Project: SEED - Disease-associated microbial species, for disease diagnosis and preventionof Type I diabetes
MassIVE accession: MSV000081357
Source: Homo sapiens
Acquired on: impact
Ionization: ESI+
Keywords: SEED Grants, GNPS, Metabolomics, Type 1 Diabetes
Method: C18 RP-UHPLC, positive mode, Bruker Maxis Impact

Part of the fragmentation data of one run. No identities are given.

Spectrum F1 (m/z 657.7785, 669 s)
657.7766,100  317.1727,53  447.2928,33  621.4209,27  389.2480,24  505.3380,22  467.3109,16  563.3821,15  380.2480,14  331.2090,13  496.3346,12  409.2704,12  525.3482,11  438.2922,11

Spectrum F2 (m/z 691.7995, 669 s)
667.7928,100  667.4575,99  668.1281,58  667.1223,29  666.7889,27  648.1133,26  226.9525,25  691.7983,24  648.4471,20  668.4642,19  648.7841,11  216.9260,10  158.9648,7  649.1136,6

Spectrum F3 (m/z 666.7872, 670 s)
666.7867,100  648.1116,34  648.4464,31  648.7831,11  663.4676,9  226.9527,5  664.4682,5  649.1179,4  265.9659,2  621.4215,2  438.2960,2  505.3367,2  389.2564,2  467.3087,2

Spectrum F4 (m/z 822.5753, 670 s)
822.5736,100  820.6252,2  226.9536,2  764.5318,1  764.2001,1  554.3764,1  764.8600,1  795.5445,1  496.3327,1  438.2913,1  467.3137,1  409.2663,1  765.1984,1  525.3493,1

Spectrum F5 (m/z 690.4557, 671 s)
667.7943,100  667.4598,87  668.1267,63  668.4606,27  667.1222,19  666.7866,18  668.7985,12  226.9527,9  648.1124,9  216.9225,7  648.4456,5  158.9648,4  648.7841,4

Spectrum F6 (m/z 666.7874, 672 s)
666.7867,100  648.1100,22  648.4456,22  663.4670,9  648.7778,7  664.4692,5  226.9520,4  438.2910,4  649.1171,3  496.3347,3  505.3387,3  447.2935,3  389.2522,3  380.2502,2

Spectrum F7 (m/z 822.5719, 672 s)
822.5735,100  820.6351,3  226.9523,3  764.8718,2  764.1902,2  764.5317,2  496.3321,1  409.2650,1  158.9661,1  525.3545,1  496.8339,1  438.2899,1  216.9230,1

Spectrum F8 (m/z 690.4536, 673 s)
667.7921,100  667.4589,93  668.1273,68  668.4615,34  668.7973,12  667.1203,8  666.7878,8  226.9522,7  216.9229,4

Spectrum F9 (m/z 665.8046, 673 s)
663.4656,100  648.1089,37  389.2509,34  447.2960,31  467.3117,29  226.9508,29  438.2916,27  621.4173,24  563.3790,23  505.3337,22  380.2481,22  467.8097,20  186.1257,20  648.4429,19

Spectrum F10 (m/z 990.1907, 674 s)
990.1929,100  988.6816,8  226.9501,2  961.1644,2  795.5557,1  961.6780,1  988.5881,1  960.6731,1  265.9612,1  158.9649,1  498.9002,1  430.9096,1  243.9414,1  680.4660,1

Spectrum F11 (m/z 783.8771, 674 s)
764.5297,100  764.1945,84  783.8777,80  764.8651,58  765.1968,27  765.5328,9  226.9532,5  765.8643,3

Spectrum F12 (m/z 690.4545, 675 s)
667.7927,100  667.4581,82  668.1275,63  668.4622,29  668.7962,11  666.7859,6  667.1205,5  226.9524,5  669.1285,4

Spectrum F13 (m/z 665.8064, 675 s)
663.4686,100  447.2947,45  438.2890,39  621.4158,35  226.9528,35  389.2508,34  409.2686,32  505.3358,31  496.3353,30  563.3768,28  467.3102,27  648.1088,27  380.2458,24  525.3547,20

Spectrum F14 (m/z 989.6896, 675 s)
989.6921,100  226.9537,2  621.4196,1  158.9619,1  679.4629,1  362.9287,1  117.0928,1  737.4991,1  795.5561,1  960.6678,1  215.1445,1

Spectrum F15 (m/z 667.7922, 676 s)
667.7920,100  667.4575,86  668.1265,66  667.1193,3  666.7871,3  667.6566,1

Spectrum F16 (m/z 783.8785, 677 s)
783.8780,100  764.5289,74  764.1949,69  764.8635,48  765.1986,17  765.5330,8  226.9515,5  765.8627,3  667.7877,3  667.4573,3

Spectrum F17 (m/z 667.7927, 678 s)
667.7924,100  667.4575,88  668.1266,66  667.1218,2  666.7858,1

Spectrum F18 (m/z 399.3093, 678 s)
399.3094,100  129.9880,17  396.4561,8  90.9764,5  397.4614,4  158.9632,3

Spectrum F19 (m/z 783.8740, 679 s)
783.8774,100  764.5310,40  764.1957,39  764.8650,25  765.1995,15  765.5364,5  226.9514,3  667.7897,2  667.4608,1  765.8525,1

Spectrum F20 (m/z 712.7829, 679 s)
667.7918,100  667.4575,95  668.1269,69  711.1448,46  710.8118,35  668.4628,29  668.7985,10  710.4814,9  686.8026,9  226.9525,6  401.2351,6  710.1473,5  667.3687,4  158.9645,4

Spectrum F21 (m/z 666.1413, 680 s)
663.4667,100  621.4225,75  447.2960,70  467.3103,63  438.2881,63  505.3361,62  389.2519,61  496.3320,60  563.3790,59  409.2682,56  664.4672,53  525.3553,38  380.2456,35  409.7741,28

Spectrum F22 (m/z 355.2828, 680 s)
355.2820,100  90.9764,11  80.9480,9  158.9659,5

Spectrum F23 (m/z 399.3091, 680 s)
399.3102,100  129.9880,14  396.4593,11  397.4667,6  379.3136,3  397.3103,3  85.9972,3

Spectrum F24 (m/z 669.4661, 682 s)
667.7925,100  667.4579,89

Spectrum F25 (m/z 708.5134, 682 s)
667.4586,100  667.7933,88  365.1377,52  668.1276,43  686.8038,36  687.1411,30  686.4670,28  663.4549,25  607.3942,25  551.3328,18  668.4605,17  687.4758,16  686.1389,14  495.2671,14

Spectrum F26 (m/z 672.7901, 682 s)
669.1307,100  669.4647,63  668.7901,31  669.8005,23  672.7858,22  668.4632,16  226.9521,15  265.9640,14  668.1201,11  158.9653,8  129.9879,7  667.4584,5  90.9763,5  667.7955,4

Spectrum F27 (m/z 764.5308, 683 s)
764.5307,100  226.9533,3  101.0708,2  667.7919,1  216.9238,1  380.2513,1  496.3312,1  496.8351,1  438.2920,1  351.2248,1

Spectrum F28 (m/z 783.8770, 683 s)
783.8784,100  764.5327,15  764.1962,14  764.8641,9  765.2025,4  765.5335,2  667.7935,2  226.9499,1  668.1293,1  467.3101,1  737.4984,1  667.4671,1  781.6118,1  583.3863,1

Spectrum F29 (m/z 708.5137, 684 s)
667.7933,100  667.4611,93  365.1391,67  686.8062,66  687.1403,45  668.1277,44  687.4740,43  686.4691,38  551.3304,26  686.1349,26  663.4541,25  607.3934,20  226.9527,17  687.8087,14

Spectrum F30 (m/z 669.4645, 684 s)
667.7930,100  667.4584,88

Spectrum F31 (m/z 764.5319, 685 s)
764.5310,100  226.9524,3  158.9639,1  101.0715,1  525.3525,1  554.3759,1  216.9250,1  467.3055,1  218.9208,1  409.2715,1  621.4182,1

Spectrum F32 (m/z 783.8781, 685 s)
783.8788,100  764.5312,10  764.1972,10  764.8638,5  765.2027,2  226.9538,1  765.5281,1  496.3362,1  525.3521,1  158.9641,1  438.2930,1  467.3130,1  265.9633,1  667.8026,1

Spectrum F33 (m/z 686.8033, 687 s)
686.8055,100  667.7927,45  667.4591,45  668.1279,24  668.4641,10  668.7933,3

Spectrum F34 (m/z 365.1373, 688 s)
365.1368,100  90.9768,67  158.9647,38  226.9530,13  243.1017,6  363.2087,5  105.0346,2

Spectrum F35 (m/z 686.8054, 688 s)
686.8049,100  667.7924,21  667.4579,21  668.1289,12  668.4597,5  668.7951,1  667.3652,1

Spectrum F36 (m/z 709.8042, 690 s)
687.1409,100  686.8059,97  687.4749,63  687.8087,32  365.1364,21  688.1452,13  707.4924,12  686.1310,11  686.4680,8  366.1415,7  667.4608,7  667.7920,6  668.1240,4

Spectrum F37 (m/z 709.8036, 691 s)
687.1392,100  686.8061,92  687.4746,64  687.8098,35  365.1382,19  688.1439,13  707.4905,9  686.4684,9  686.1318,8  688.4779,4  667.7958,4  366.1414,4

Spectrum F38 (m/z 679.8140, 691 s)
365.1369,100  337.1058,46  677.1230,32  676.7938,32  677.4552,27  366.1393,19  496.3320,11  380.2500,10  467.3110,10  338.1102,9  677.7940,9  226.9532,7  389.2534,7  447.2954,7

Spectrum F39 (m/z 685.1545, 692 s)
667.4598,100  667.7936,80  467.3125,54  438.2920,46  683.4165,42  389.2530,36  447.2953,30  380.2442,28  409.2700,28  679.4677,27  505.3379,26  621.4207,23  226.9517,20  563.3832,20

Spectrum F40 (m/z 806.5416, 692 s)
783.8777,100  783.5408,81  784.2130,63  784.5461,36  784.8813,16  226.9519,10  265.9631,7  802.8821,6  785.2115,5  803.2212,5  803.5554,4

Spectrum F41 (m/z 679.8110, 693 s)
365.1380,100  337.1060,48  366.1408,22  677.4586,19  677.1202,19  676.7892,18  409.2669,10  438.2911,10  338.1096,9  380.2497,9  447.2919,9  226.9518,7  496.3334,6  389.2569,6

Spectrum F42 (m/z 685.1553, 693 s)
667.7936,100  667.4602,94  438.2907,77  505.3399,74  447.2924,61  467.3109,58  621.4191,55  496.3300,52  409.2661,49  679.4627,48  680.4587,45  467.8079,44  563.3730,44  525.3517,38

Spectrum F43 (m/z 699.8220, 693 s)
226.9520,100  679.4635,30  389.2524,29  447.2953,26  621.4153,26  563.3781,26  505.3344,18  409.2697,17  158.9647,17  438.2899,16  496.3359,15  362.9271,15  186.1248,14  680.4667,13

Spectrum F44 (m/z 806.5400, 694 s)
783.8764,100  783.5439,74  784.2117,73  784.5445,33  784.8815,15  226.9520,9  785.2098,5  803.2255,5  265.9610,5  802.8859,5  802.5446,4

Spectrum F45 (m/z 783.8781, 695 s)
783.8765,100  764.1950,1  764.5270,1  764.8640,1  226.9530,1  525.3533,1  496.8321,1  467.3107,1  554.3701,1

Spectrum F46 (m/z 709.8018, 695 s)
687.1395,100  686.8051,82  687.4744,62  687.8080,34  688.1429,12  365.1356,8  707.4885,4

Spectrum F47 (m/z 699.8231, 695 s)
226.9524,100  447.2950,39  679.4606,33  389.2498,32  505.3361,29  621.4243,24  563.3761,24  409.2712,24  158.9644,22  380.2480,18  438.2907,18  117.0911,18  467.3092,18  496.3338,18

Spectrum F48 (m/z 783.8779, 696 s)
783.8765,100  764.1954,1  467.3112,1  525.3531,1  496.3323,1  226.9530,1  764.8669,1  438.2878,1  764.5353,1

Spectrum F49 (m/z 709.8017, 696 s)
687.1405,100  686.8056,92  687.4738,69  687.8090,35  688.1434,12  365.1375,7  688.4778,4  707.4918,4  706.1534,3

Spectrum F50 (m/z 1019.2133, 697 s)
1019.2133,100  226.9517,1  430.9185,1  158.9668,1  1016.7578,1  795.5441,1  853.5940,1  265.9589,1  302.2057,1

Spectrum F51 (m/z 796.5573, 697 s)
438.2877,100  796.5546,85  409.2691,84  793.5474,82  583.3938,80  737.5001,75  467.3096,75  496.3350,74  793.2123,72  389.2505,60  117.0912,60  525.3495,58  380.2468,57  447.2946,57

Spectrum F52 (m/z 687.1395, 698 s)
687.1392,100  686.8049,91  687.4739,68  686.1309,1  686.4688,1

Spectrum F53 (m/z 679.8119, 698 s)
365.1370,100  337.1047,43  409.2702,23  366.1405,21  467.3100,20  438.2889,20  447.2882,15  467.8090,13  380.2467,12  389.2537,12  525.3555,11  496.3306,11  438.7932,10  117.0906,9

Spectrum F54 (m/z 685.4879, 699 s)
467.3106,100  679.4602,96  438.2895,80  496.3308,71  409.2654,66  467.8085,62  563.3786,56  389.2523,54  447.2943,52  621.4237,52  380.2427,47  525.3515,47  438.7899,46  505.3320,45

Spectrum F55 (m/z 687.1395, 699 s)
687.1396,100  686.8051,88  687.4739,69  686.4706,1  686.1368,1

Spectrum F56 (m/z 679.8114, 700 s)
365.1368,100  337.1060,53  366.1409,21  409.2712,18  438.2881,16  380.2462,15  389.2516,15  467.3117,13  447.2990,10  496.3331,10  338.1078,8  117.0912,8  351.2289,7  525.3548,7

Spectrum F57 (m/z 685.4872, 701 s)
409.2678,100  679.4618,96  467.3087,92  496.3293,86  447.2942,86  621.4203,76  525.3539,74  380.2482,72  505.3327,69  389.2505,69  563.3791,62  438.2895,60  467.8132,53  682.4775,53

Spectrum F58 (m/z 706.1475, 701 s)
687.1397,100  686.8048,98  687.4755,54  687.8080,23  706.1505,22  226.9522,13  365.1368,8  688.1427,7  158.9652,3

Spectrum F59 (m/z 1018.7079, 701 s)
1018.7122,100  226.9526,2  117.0914,1  362.9290,1  686.8077,1  447.2903,1  795.5449,1  498.8986,1  679.4626,1

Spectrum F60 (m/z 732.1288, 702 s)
687.1407,100  686.8043,85  687.4741,82  730.4936,52  730.1591,40  687.8087,35  706.4893,21  705.8111,15  226.9515,15  706.1481,14  688.1416,13  706.8264,12  707.1511,6  158.9641,4

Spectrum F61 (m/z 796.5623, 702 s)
793.2073,100  467.3112,99  409.2700,74  438.2900,70  737.5037,69  525.3493,66  679.4621,65  496.3309,62  380.2501,58  554.3739,57  793.5404,56  389.2506,53  447.2936,53  505.3362,52

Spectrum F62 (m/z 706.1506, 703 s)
687.1393,100  686.8058,95  687.4750,57  706.1520,38  687.8092,23  226.9523,13  365.1368,7  688.1443,7

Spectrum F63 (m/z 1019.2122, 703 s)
1019.2144,100  158.9654,1  795.5455,1  337.1132,1  362.9281,1  226.9521,1  430.9153,1  115.0754,1  256.9631,1  294.9426,1

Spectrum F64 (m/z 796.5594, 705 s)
438.2916,100  793.2094,82  467.3100,80  496.3289,80  525.3539,80  793.5405,80  117.0910,71  409.2698,67  380.2463,67  554.3740,65  679.4596,62  737.5001,61  505.3348,61  796.5489,59

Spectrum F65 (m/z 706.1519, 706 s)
706.1520,100  686.8054,91  687.1407,89  687.4750,53  687.8083,23  226.9526,20  365.1366,10  688.1435,6  158.9650,5

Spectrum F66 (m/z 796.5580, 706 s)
793.2087,100  496.3323,93  438.2888,87  467.3111,78  793.5459,76  737.5072,75  409.2683,74  525.3525,70  389.2509,61  447.2930,54  380.2486,53  679.4652,52  496.8340,49  792.8711,49

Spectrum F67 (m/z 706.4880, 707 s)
706.4879,100  686.8057,53  687.1403,49  687.4751,28  687.8087,13  226.9531,9  365.1371,6  688.1423,4  158.9637,2

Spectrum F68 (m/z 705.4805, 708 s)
687.1408,100  686.8060,88  705.4807,78  687.4753,50  226.9524,45  365.1365,15  687.8096,14  158.9646,9  362.9279,6  688.1464,6  294.9404,3

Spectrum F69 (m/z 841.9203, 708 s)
841.9196,100  226.9527,37  362.9243,12  430.9150,9  839.6610,5  294.9355,4  158.9642,4  498.9048,4  839.5726,3  822.2332,3  783.8744,3  822.5614,2  784.2052,2  822.9023,2

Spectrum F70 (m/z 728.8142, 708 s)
706.4890,100  706.1520,84  706.8223,74  725.5936,65  707.1556,31  687.1413,28  726.5955,28  686.8046,24  705.4807,19  705.8152,18  687.4733,17  707.4905,10  687.8097,7  725.8271,5

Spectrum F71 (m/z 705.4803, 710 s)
687.1403,100  705.4805,99  686.8052,90  226.9526,65  687.4730,46  365.1366,18  687.8123,17  158.9646,15  362.9267,13  90.9769,6  366.1416,5  294.9386,4  688.1366,4  467.3101,4

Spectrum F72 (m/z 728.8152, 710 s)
706.4877,100  706.1528,92  706.8215,74  725.5909,42  707.1579,35  726.5961,20  705.4838,15  707.4901,15  686.8056,14  687.1357,12  705.8171,11  707.8282,7  687.4763,7  687.8135,4

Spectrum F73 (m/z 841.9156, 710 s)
841.9191,100  226.9521,30  362.9271,13  430.9161,12  158.9642,5  839.6597,4  822.5687,3  498.9023,3  839.5723,3  294.9395,3  784.2126,2  822.2400,2  566.8892,2  227.9560,1

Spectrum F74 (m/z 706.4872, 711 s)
706.4873,100  686.8052,10  687.1411,9  687.4739,5  226.9529,4  365.1356,2  687.8087,2  158.9647,1  688.1435,1  366.1395,1

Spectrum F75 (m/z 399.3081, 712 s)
399.3086,100  129.9871,11  337.1073,6  397.4608,4  90.9785,3  158.9665,3  397.2939,3  197.9761,3  396.4508,2

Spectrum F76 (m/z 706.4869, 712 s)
706.4872,100  686.8048,4  687.1407,3  226.9525,3  687.4754,2  365.1370,1  158.9633,1  687.8101,1

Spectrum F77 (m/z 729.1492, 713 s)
706.4881,100  706.1534,96  706.8212,67  707.1559,35  707.4885,14  725.5939,13  726.5966,9  705.8148,6  705.4810,5  707.8211,5

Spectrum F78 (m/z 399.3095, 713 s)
399.3092,100  129.9884,17  158.9657,5  90.9758,4  396.4585,4  379.3173,3  397.2882,2

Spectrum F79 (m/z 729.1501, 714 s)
706.4871,100  706.1521,88  706.8221,65  707.1556,33  707.4906,14  725.5929,8  726.5959,8  707.8273,4  705.8190,3  725.4975,3  705.4717,3

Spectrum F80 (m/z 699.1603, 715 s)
226.9512,100  158.9649,22  438.2901,16  409.2701,15  362.9268,15  467.3058,14  389.2527,13  447.2916,10  696.4667,10  525.3507,10  380.2499,9  467.8109,8  438.7896,8  554.3712,8

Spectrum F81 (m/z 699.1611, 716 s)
226.9520,100  158.9653,19  467.3121,16  438.2904,16  380.2480,15  409.2680,14  496.3309,10  362.9261,9  447.2945,9  467.8120,8  505.3418,8  389.2544,7  496.8372,7  525.3506,7

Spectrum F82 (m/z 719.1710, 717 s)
447.2930,100  679.4640,99  621.4182,97  389.2530,87  226.9513,87  505.3373,73  563.3799,73  467.3120,65  715.8188,62  496.3340,61  438.2911,59  380.2470,56  680.4634,50  117.0913,46

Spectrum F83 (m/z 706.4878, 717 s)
706.4869,100  226.9522,1  365.1363,1

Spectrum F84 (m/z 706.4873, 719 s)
706.4868,100  226.9516,1

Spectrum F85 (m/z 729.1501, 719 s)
706.4871,100  706.1528,95  706.8211,68  707.1555,35  707.4903,16  725.4997,6  725.8310,6  707.8242,4  725.5911,3  726.1667,3

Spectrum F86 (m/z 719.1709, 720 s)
679.4628,100  389.2540,88  621.4187,84  447.2916,84  226.9519,84  467.3103,82  715.8190,80  505.3361,80  563.3780,78  409.2670,75  716.1552,69  380.2480,66  438.2897,61  715.4868,59

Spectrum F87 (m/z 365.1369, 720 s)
365.1375,100  90.9764,89  158.9638,51  226.9518,22  243.1010,8

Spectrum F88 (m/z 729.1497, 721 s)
706.4872,100  706.1528,86  706.8220,66  707.1561,32  707.4907,14  725.4999,7  725.8337,6  707.8213,4

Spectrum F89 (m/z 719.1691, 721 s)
715.8171,100  679.4608,80  447.2933,75  467.3094,69  389.2513,69  716.1524,67  621.4197,65  409.2689,63  226.9524,63  505.3373,62  563.3782,61  715.4885,55  496.3294,53  438.2876,50

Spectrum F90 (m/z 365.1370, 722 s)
365.1371,100  90.9766,81  158.9645,54  226.9505,20  243.1013,4  363.2137,3

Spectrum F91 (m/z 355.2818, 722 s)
355.2821,100  90.9784,15  158.9643,10  216.9197,9  80.9473,5
